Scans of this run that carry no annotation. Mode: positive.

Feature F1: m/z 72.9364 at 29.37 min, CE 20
55.934[100]
46.144[19]
55.090[19]
60.679[19]
63.311[19]
63.319[19]
65.305[19]
68.223[19]

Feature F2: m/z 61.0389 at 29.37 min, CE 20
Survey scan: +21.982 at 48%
55.560[100]

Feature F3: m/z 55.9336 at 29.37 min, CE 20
55.934[100]
56.394[9]

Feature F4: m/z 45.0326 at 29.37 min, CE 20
45.235[100]

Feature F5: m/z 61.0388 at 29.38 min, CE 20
43.983[100]

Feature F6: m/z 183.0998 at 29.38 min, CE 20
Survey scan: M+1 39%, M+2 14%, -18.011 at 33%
45.033[100]
59.070[14]
87.914[14]
106.994[14]
120.041[14]

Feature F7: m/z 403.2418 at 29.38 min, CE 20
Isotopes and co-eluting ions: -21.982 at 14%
83.049[100]
403.239[45]
284.859[42]
168.984[14]
211.901[14]
223.805[14]
276.972[14]
292.760[14]
341.011[14]
365.295[14]

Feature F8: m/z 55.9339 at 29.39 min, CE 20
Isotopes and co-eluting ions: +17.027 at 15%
55.933[100]
47.938[12]
49.200[12]

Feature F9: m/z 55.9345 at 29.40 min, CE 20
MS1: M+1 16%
55.933[100]
49.273[7]

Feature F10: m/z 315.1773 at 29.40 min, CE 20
194.990[100]
61.038[73]
227.948[73]
112.020[67]
58.072[63]
116.011[62]
82.107[17]
84.080[17]
196.012[17]
205.974[17]
231.895[17]
234.102[17]
236.769[17]

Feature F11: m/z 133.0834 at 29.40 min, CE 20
55.933[100]
57.954[16]
67.673[16]
98.088[16]
109.279[16]
121.460[16]
122.182[16]
123.314[16]

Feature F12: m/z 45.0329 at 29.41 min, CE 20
40.295[100]

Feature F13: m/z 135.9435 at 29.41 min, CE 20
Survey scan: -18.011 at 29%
62.091[100]
101.104[100]
112.123[100]
117.124[100]
121.915[100]

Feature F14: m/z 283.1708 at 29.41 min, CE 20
45.034[100]
69.070[95]
57.069[62]
43.021[45]
55.054[42]
55.017[39]
261.938[10]
59.435[9]
59.503[9]
64.001[9]
98.096[9]
180.311[9]
182.534[9]
190.207[9]
190.640[9]
212.611[9]
220.623[9]
232.412[9]
244.648[9]
278.423[9]

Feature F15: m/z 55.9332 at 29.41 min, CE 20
55.934[100]
51.565[5]
52.319[5]

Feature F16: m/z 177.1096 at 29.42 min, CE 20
146.972[100]
84.941[55]
42.242[41]
68.615[41]
77.260[41]
82.647[41]
92.708[41]
119.404[41]
141.860[41]
170.245[41]

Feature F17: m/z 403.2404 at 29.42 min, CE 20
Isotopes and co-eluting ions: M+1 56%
178.944[100]
220.867[95]
192.950[89]
265.899[23]
64.889[20]
115.151[20]
177.959[20]
196.025[20]
207.889[20]
233.814[20]
290.061[20]
342.202[20]
362.719[20]
368.694[20]
369.370[20]
398.342[20]

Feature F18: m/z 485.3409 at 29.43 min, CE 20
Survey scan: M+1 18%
359.205[100]
165.088[83]
442.324[58]
45.032[28]
178.938[25]
266.716[25]
300.023[25]
363.345[25]
398.311[25]
447.018[25]

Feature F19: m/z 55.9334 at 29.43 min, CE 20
55.935[100]

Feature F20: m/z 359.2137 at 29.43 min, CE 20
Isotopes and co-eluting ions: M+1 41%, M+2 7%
72.087[100]
202.938[82]
359.210[67]
323.222[62]
143.000[15]
174.920[15]
233.737[15]
281.838[15]

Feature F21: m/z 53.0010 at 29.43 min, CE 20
44.385[100]

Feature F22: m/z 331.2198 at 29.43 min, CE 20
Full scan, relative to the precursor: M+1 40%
55.933[100]
166.929[81]
72.089[79]
150.911[72]
135.080[66]
331.222[53]
57.070[52]
212.884[38]
132.902[24]
89.989[16]
282.831[16]

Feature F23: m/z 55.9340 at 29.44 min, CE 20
55.933[100]
51.045[10]
51.531[10]
52.837[10]

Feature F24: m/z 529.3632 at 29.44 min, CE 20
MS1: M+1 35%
45.033[100]
335.256[62]
192.976[16]
203.256[16]
255.971[16]
278.277[16]
348.200[16]
396.396[16]
503.798[16]

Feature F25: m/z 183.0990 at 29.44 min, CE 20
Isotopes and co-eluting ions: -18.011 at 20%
40.912[100]
59.945[100]
61.304[100]
106.863[100]
153.408[100]
159.677[100]

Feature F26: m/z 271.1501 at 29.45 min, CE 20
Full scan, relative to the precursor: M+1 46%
172.930[100]
61.054[95]
103.008[49]
84.046[21]
117.107[21]
202.821[21]
231.742[21]
254.879[21]

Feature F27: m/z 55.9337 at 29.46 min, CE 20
55.934[100]
40.551[27]
40.880[27]
49.502[27]

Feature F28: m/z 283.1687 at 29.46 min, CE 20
71.084[100]
43.056[70]
83.085[56]
135.115[48]
224.003[47]
45.031[42]
44.058[32]
100.069[18]
40.178[8]
52.665[8]
65.376[8]
81.708[8]
90.192[8]
91.171[8]
98.395[8]
99.195[8]
131.469[8]
138.492[8]
142.959[8]
144.281[8]
189.882[8]
203.377[8]
228.834[8]
236.943[8]

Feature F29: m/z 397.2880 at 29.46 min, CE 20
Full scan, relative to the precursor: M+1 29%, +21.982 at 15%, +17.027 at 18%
45.034[100]
271.150[25]
145.895[21]
247.199[19]
340.243[19]
121.062[16]
43.051[16]
61.039[15]
110.086[4]
151.870[4]
188.200[4]
196.924[4]
207.218[4]
315.702[4]
320.977[4]
343.016[4]

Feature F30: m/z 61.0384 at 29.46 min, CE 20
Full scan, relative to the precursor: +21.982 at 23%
54.729[100]

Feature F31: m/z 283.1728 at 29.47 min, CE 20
45.033[100]
55.053[61]
110.067[47]
81.070[36]
73.027[35]
79.054[32]
71.084[28]
195.122[14]
57.133[12]
81.082[7]
45.788[6]
58.732[6]
61.728[6]
68.128[6]
73.288[6]
78.412[6]
93.576[6]

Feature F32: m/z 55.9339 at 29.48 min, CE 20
55.933[100]

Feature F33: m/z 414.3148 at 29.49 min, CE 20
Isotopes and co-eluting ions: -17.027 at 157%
121.064[100]
140.058[95]
78.005[59]
271.153[20]
327.318[18]
57.001[16]
67.976[16]
76.908[16]
99.032[16]
110.099[16]
114.039[16]
166.915[16]
171.919[16]
248.813[16]
251.916[16]
310.186[16]
311.976[16]
326.886[16]
370.976[16]
384.801[16]
384.893[16]
394.431[16]

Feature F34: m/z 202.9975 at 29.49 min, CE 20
145.017[100]
156.883[25]
176.052[25]
199.808[25]

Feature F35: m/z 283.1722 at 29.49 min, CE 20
43.053[100]
45.032[75]
45.040[55]
57.072[49]
226.151[43]
210.996[26]
44.508[8]
54.149[8]
57.636[8]
69.488[8]
70.738[8]
71.307[8]
81.970[8]
94.726[8]
115.016[8]
120.544[8]
124.174[8]
188.093[8]
189.029[8]
191.823[8]
207.599[8]
221.727[8]
226.943[8]

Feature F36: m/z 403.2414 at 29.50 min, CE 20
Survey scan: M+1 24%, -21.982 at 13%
403.244[100]
262.966[97]
95.053[26]
112.857[26]
143.904[26]
168.058[26]
185.947[26]
227.095[26]
269.232[26]
311.249[26]
374.250[26]
379.706[26]
389.154[26]

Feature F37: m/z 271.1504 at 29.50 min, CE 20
150.934[100]
117.067[84]
184.942[75]
67.053[73]
255.250[73]
73.028[68]
85.898[20]
102.074[20]
140.903[20]
249.925[20]

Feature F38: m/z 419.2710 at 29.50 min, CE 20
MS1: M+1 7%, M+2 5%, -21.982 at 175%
419.272[100]
361.128[57]
81.970[19]
208.075[19]
230.824[19]
236.796[19]
254.252[19]
297.713[19]
298.744[19]
318.296[19]
318.663[19]
321.002[19]
333.053[19]
358.124[19]
361.750[19]
372.931[19]

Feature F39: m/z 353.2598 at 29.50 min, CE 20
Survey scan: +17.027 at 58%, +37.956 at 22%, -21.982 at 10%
45.034[100]
273.892[98]
327.195[61]
247.201[53]
121.066[47]
44.017[14]
156.806[14]
262.706[14]
294.346[14]
329.157[14]

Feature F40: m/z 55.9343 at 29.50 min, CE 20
55.934[100]
45.744[8]
49.684[8]
53.725[8]

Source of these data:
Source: Homo sapiens
Mass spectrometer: Bruker TIMS tof MS
Preparation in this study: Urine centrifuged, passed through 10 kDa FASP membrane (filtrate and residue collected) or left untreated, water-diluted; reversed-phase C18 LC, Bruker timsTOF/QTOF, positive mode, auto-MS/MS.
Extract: FASP filtrate
Material: urine
Sample: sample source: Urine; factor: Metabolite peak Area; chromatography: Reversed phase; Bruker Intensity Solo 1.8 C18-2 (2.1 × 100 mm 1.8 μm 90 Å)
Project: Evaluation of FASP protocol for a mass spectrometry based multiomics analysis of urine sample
